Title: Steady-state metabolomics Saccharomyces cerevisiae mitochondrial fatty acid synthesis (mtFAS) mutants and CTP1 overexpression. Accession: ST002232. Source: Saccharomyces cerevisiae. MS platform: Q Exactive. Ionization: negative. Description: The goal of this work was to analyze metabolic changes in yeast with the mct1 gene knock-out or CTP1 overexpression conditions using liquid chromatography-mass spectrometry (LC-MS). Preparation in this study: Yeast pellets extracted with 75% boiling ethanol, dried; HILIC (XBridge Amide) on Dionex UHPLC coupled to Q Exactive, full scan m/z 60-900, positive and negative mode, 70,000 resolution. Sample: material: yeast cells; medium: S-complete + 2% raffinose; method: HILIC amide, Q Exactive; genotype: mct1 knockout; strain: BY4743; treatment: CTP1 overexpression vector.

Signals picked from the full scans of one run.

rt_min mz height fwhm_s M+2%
2.09 145.087 1.6e6 4 -
2.09 309.207 1.5e6 10 -
2.09 537.070 1.3e6 3 -
2.09 243.197 9.2e6 2 -
2.09 481.257 3.9e6 4 -
2.09 165.056 3.7e6 3 -
2.09 213.150 3.0e6 2 -
2.09 314.242 2.9e6 4 -
2.09 483.273 2.9e6 3 -
2.09 259.191 1.8e6 4 -
2.09 197.072 1.3e6 4 -
2.10 235.088 7.3e6 2 -
2.10 419.011 2.1e6 3 -
2.10 265.181 1.8e6 2 -
2.10 367.180 1.3e6 4 -
2.10 582.270 5.4e6 2 -
2.10 82.030 4.8e6 1 -
2.10 82.041 4.0e6 1 -
2.10 311.223 3.3e6 7 -
2.10 339.044 1.5e6 2 -
2.11 433.307 8.3e6 2 -
2.11 459.312 3.7e6 2 -
2.11 211.098 3.0e6 3 -
2.11 172.041 2.4e6 3 -
2.11 361.106 1.7e6 3 -
2.11 295.120 1.5e6 6 -
2.11 459.166 1.4e6 4 -
2.11 199.134 1.4e6 3 -
2.11 244.200 1.4e6 2 -
2.11 351.218 1.3e6 3 -
2.11 285.207 5.1e6 3 -
2.11 457.333 5.1e6 2 -
2.11 443.171 4.1e6 3 -
2.11 445.187 3.8e6 2 -
2.11 337.123 2.7e6 2 -
2.11 167.108 2.5e6 2 -
2.11 519.059 1.8e6 3 -
2.11 116.051 1.7e6 4 -
2.11 431.292 1.4e6 3 -
2.11 339.181 1.4e6 3 -
2.11 233.077 1.3e6 3 -
2.11 443.317 1.3e6 5 -
2.11 131.072 1.3e6 3 -
2.11 229.181 1.3e6 3 -
2.11 281.151 1.2e6 2 -
2.12 82.030 4.9e6 2 -
2.12 82.041 4.3e6 2 -
2.12 141.021 3.4e6 2 -
2.12 131.045 2.8e6 3 -
2.12 124.016 2.1e6 3 -
2.12 145.016 1.7e6 3 -
2.12 156.032 1.2e6 5 -
2.12 275.069 4.0e6 4 -
2.12 302.985 1.8e6 3 -
2.12 130.029 1.8e6 3 -
2.13 598.308 9.8e6 4 -
2.13 725.425 8.9e6 4 9
2.13 225.008 3.6e6 3 -
2.13 329.233 3.3e6 4 -
2.13 355.176 2.9e6 4 -
2.13 336.045 2.7e6 3 -
2.13 723.410 2.6e6 4 -
2.13 753.456 2.6e6 4 -
2.13 286.085 2.2e6 3 -
2.13 353.161 2.1e6 4 -
2.13 303.138 2.0e6 3 -
2.13 805.487 1.7e6 5 -
2.13 686.477 1.7e6 4 -
2.13 171.103 1.7e6 5 -
2.13 211.088 1.6e6 3 -
2.13 467.161 1.3e6 4 -
2.13 446.190 1.3e6 7 -
2.13 460.675 1.3e6 4 -
2.13 167.036 1.4e6 8 -
2.15 480.311 2.3e6 3 -
2.15 242.176 2.1e6 4 -
2.15 464.278 7.2e6 4 -
2.15 554.345 5.8e6 2 -
2.15 807.504 3.0e6 4 -
2.15 618.308 2.5e6 3 -
2.15 771.530 2.3e6 3 -
2.15 492.310 2.3e6 3 -
2.15 788.545 1.9e6 3 -
2.15 167.062 1.7e6 3 -
2.15 134.048 1.5e6 8 -
2.15 730.467 1.3e6 4 -
2.15 586.363 1.3e6 2 -
2.15 540.331 5.2e6 4 -
2.15 537.330 5.0e6 3 -
2.15 496.268 3.5e6 5 -
2.15 452.280 2.7e6 4 -
2.15 971.612 2.1e6 2 -
2.15 774.529 1.7e6 4 -
2.16 435.252 3.6e6 4 -
2.17 538.331 2.8e6 2 -
2.17 568.326 2.1e6 4 -
2.17 551.310 1.8e6 2 -
2.17 96.964 1.8e6 9 -
2.18 71.014 1.5e6 7 -
2.18 98.025 2.7e6 10 -
2.18 128.036 1.5e6 7 -
2.19 554.310 5.5e6 6 -
2.19 528.287 4.2e6 6 -
2.19 944.584 2.4e6 4 -
2.19 1031.633 1.4e6 5 -
2.19 558.332 5.4e6 5 -
2.19 82.041 2.8e6 1 -
2.19 433.236 1.8e6 6 -
2.20 578.322 1.7e6 4 -
2.20 943.581 3.9e6 4 -
2.20 519.320 3.9e6 6 -
2.20 408.224 2.9e6 5 -
2.20 466.258 2.8e6 2 -
2.20 551.311 2.3e6 3 -
2.20 555.310 1.7e6 4 -
2.21 124.016 2.0e6 3 -
2.21 101.000 1.9e6 2 -
2.22 150.068 8.9e6 18 -
2.22 174.067 4.1e6 24 -
2.22 147.057 2.1e6 10 -
2.22 94.030 2.0e6 24 -
2.22 180.078 1.7e6 9 -
2.22 219.089 1.6e6 12 -
2.23 115.031 4.4e6 21 -
2.23 82.041 3.9e6 2 -
2.24 121.041 7.2e6 16 -
2.24 82.030 6.4e6 4 -
2.24 81.046 3.8e6 4 -
2.24 117.046 2.8e6 20 -
2.24 129.046 2.1e6 19 -
2.24 106.049 1.4e6 8 -
2.24 509.300 3.1e6 7 -
2.25 344.143 5.1e6 6 -
2.25 101.025 4.4e6 12 -
2.25 526.315 3.2e6 3 -
2.25 241.073 3.1e6 11 -
2.25 512.300 3.1e6 4 -
2.25 397.060 1.9e6 5 -
2.25 193.073 1.5e6 9 -
2.25 192.078 1.4e6 12 -
2.26 424.247 2.5e6 11 -
2.26 186.067 1.6e6 15 -
2.26 543.258 1.5e6 6 -
2.26 790.451 1.4e6 8 -
2.26 124.015 2.4e6 2 -
2.26 133.016 1.4e6 2 -
2.26 114.010 1.3e6 3 -
2.27 115.040 1.3e6 6 -
2.27 82.041 4.0e6 3 -
2.27 135.057 3.7e6 20 -
2.27 203.094 2.8e6 23 -
2.27 215.094 2.2e6 14 -
2.27 188.083 1.5e6 8 -
2.27 524.300 1.5e6 3 -
2.28 273.089 7.6e6 14 -
2.28 297.112 1.6e6 12 -
2.28 110.976 4.9e6 1 -
2.28 135.971 2.9e6 2 -
2.28 113.025 1.6e6 14 -
2.29 82.030 6.6e6 3 -
2.29 199.099 1.5e6 20 -
2.29 97.041 5.6e6 16 -
2.29 81.046 3.7e6 2 -
2.29 79.030 3.3e6 25 -
2.29 139.052 2.0e6 22 -
2.29 92.034 1.7e6 17 -
2.29 91.034 2.4e6 5 -
2.30 82.030 5.3e6 1 -
2.30 85.030 2.2e6 13 -
2.30 150.068 1.0e7 16 -
2.30 138.068 4.4e6 9 -
2.30 134.073 4.1e6 18 -
2.30 201.078 4.0e6 19 -
2.30 165.078 2.8e6 3 -
2.30 176.083 2.8e6 8 -
2.30 164.083 2.7e6 15 -
2.30 242.105 2.0e6 11 -
2.30 226.110 1.6e6 6 -
2.31 178.062 2.5e6 24 -
2.31 297.152 2.2e6 6 -
2.31 257.116 2.0e6 4 -
2.31 269.116 1.9e6 8 -
2.31 218.105 1.9e6 9 -
2.31 175.099 1.8e6 5 -
2.31 254.105 1.5e6 2 -
2.31 122.073 1.3e6 11 -
2.31 484.268 1.3e6 9 -
2.31 357.156 9.3e6 6 -
2.31 71.014 1.5e6 7 -
2.31 274.093 1.3e6 11 -
2.32 396.216 1.9e6 13 -
2.32 313.129 1.7e6 2 -
2.32 134.047 1.3e6 1 -
2.32 498.284 1.3e6 6 -
2.33 82.030 5.6e6 2 -
2.33 119.062 4.1e6 19 -
2.34 82.041 4.5e6 2 -
2.34 91.034 2.0e6 11 -
2.34 93.046 1.8e6 11 -
2.34 119.049 1.6e6 26 -
